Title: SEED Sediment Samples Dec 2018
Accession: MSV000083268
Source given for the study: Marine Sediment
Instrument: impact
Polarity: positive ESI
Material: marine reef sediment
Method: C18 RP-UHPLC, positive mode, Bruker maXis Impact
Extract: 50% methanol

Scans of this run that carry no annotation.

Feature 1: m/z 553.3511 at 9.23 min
90.974 4
158.961 5
216.919 5
226.945 11
550.627 13
551.623 7
553.350 100

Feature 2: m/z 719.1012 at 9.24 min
158.959 3
174.948 4
184.886 3
200.947 7
226.946 6
227.195 10
307.257 5
310.921 6
378.909 4
388.844 4
683.410 6
683.907 3
686.444 13
686.939 6
687.448 6
700.416 4
717.431 3
719.101 100

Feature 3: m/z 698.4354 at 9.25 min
158.962 1
226.946 2
227.196 3
228.199 1
307.258 1
661.406 1
661.899 1
664.429 1
664.931 1
674.741 1
675.070 1
675.410 1
698.435 100

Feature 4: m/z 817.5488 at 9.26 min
158.963 2
200.947 2
216.918 1
226.947 4
307.258 1
352.901 1
378.902 1
546.830 1
698.430 2
698.968 1
748.114 1
748.453 1
752.464 2
752.989 2
786.525 1
814.507 1
815.500 2
817.547 100

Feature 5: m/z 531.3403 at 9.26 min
90.975 20
132.983 6
158.960 22
200.949 36
226.945 24
242.850 8
283.254 9
528.368 7
531.339 100

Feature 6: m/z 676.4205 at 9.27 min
200.947 3
227.195 3
336.918 1
642.418 1
656.403 1
674.739 8
676.420 100

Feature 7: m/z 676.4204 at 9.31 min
158.961 1
200.946 20
227.193 3
336.919 5
404.903 3
627.717 1
642.409 1
642.920 2
643.431 1
656.066 2
656.402 4
656.731 3
660.395 1
673.412 3
673.921 2
674.395 2
674.740 37
676.419 100

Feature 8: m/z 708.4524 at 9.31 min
199.164 16
200.948 13
227.194 24
228.200 5
660.064 5
660.735 4
676.419 8
676.931 3
677.417 3
689.415 15
689.748 24
690.085 11
690.418 4
704.760 9
705.093 12
705.427 15
706.441 4
708.451 100

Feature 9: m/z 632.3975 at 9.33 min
227.196 2
612.042 1
612.375 1
630.720 1
632.397 100

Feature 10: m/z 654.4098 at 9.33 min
158.960 1
184.885 1
200.947 1
226.944 1
227.194 3
228.198 1
307.257 1
346.785 1
612.039 3
612.375 1
612.717 1
620.395 1
630.719 2
631.050 1
631.394 1
651.412 1
651.909 1
654.409 100

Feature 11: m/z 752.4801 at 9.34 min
90.973 1
158.961 2
216.917 3
218.913 1
226.947 3
307.258 8
308.259 1
339.318 2
632.398 4
632.898 3
633.401 1
720.454 1
720.945 1
749.487 4
749.991 2
750.479 2
750.977 2
752.479 100

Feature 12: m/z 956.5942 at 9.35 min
133.085 1
158.958 3
200.948 2
216.913 1
226.946 8
307.254 3
336.917 1
378.909 1
546.821 1
633.903 1
884.571 1
890.575 3
891.048 1
892.061 2
953.671 35
954.596 2
954.671 23
956.595 100

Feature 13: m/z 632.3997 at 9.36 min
158.962 1
226.947 1
227.197 3
612.045 1
612.376 1
630.722 1
632.399 100

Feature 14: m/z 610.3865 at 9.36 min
200.948 1
227.196 2
610.387 100

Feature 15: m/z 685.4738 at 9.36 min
216.919 1
660.068 1
660.404 1
660.735 1
685.474 100

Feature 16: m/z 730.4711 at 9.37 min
158.961 4
200.945 2
226.947 4
252.870 4
307.257 3
320.859 4
388.840 3
610.384 9
610.887 7
611.392 3
611.894 2
632.402 2
698.437 3
698.931 3
727.438 2
727.956 4
728.461 2
730.469 100

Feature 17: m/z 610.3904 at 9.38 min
200.950 1
227.197 2
610.390 100

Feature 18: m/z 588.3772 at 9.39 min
227.197 2
568.021 1
568.355 1
588.377 100

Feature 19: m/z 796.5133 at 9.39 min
158.960 1
200.950 1
226.949 2
307.260 2
320.858 1
588.379 1
588.879 1
647.389 14
647.892 9
648.394 4
648.900 1
730.484 1
796.513 100

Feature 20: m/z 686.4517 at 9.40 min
158.960 4
200.949 3
216.915 2
218.914 1
226.949 4
588.376 45
588.880 17
589.377 4
589.890 1
654.420 7
654.916 8
655.417 4
660.740 3
683.438 4
683.912 2
684.449 2
684.938 2
686.448 100

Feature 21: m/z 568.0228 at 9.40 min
90.976 5
158.962 12
226.948 18
227.197 50
228.201 7
497.341 9
541.363 12
542.367 4
566.364 100
568.023 62

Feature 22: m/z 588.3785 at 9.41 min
227.198 2
588.378 100

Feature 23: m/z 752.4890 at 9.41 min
226.949 1
307.259 1
588.379 1
603.365 16
603.868 10
604.369 4
604.867 1
752.488 100

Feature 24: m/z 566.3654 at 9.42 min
227.198 1
566.365 100

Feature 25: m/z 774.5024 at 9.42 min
200.950 2
226.950 4
307.258 1
336.922 1
362.852 1
453.312 1
497.343 1
541.369 1
566.363 1
585.387 1
625.378 8
625.879 4
626.384 2
708.459 1
708.967 1
771.501 1
772.502 1
774.501 100

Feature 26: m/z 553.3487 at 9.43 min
216.920 3
227.198 100
228.201 12
497.339 5
541.367 5
550.623 5
553.348 13

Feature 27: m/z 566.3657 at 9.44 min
227.198 1
566.365 100

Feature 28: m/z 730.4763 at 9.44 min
307.258 1
321.237 1
566.368 1
566.865 1
581.353 20
581.855 10
582.355 4
582.859 1
730.476 100

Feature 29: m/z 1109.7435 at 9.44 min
226.948 1
227.198 1
1109.744 100

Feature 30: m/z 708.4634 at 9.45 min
200.952 1
307.261 1
321.236 1
559.341 19
559.842 11
560.344 4
560.842 1
708.463 100
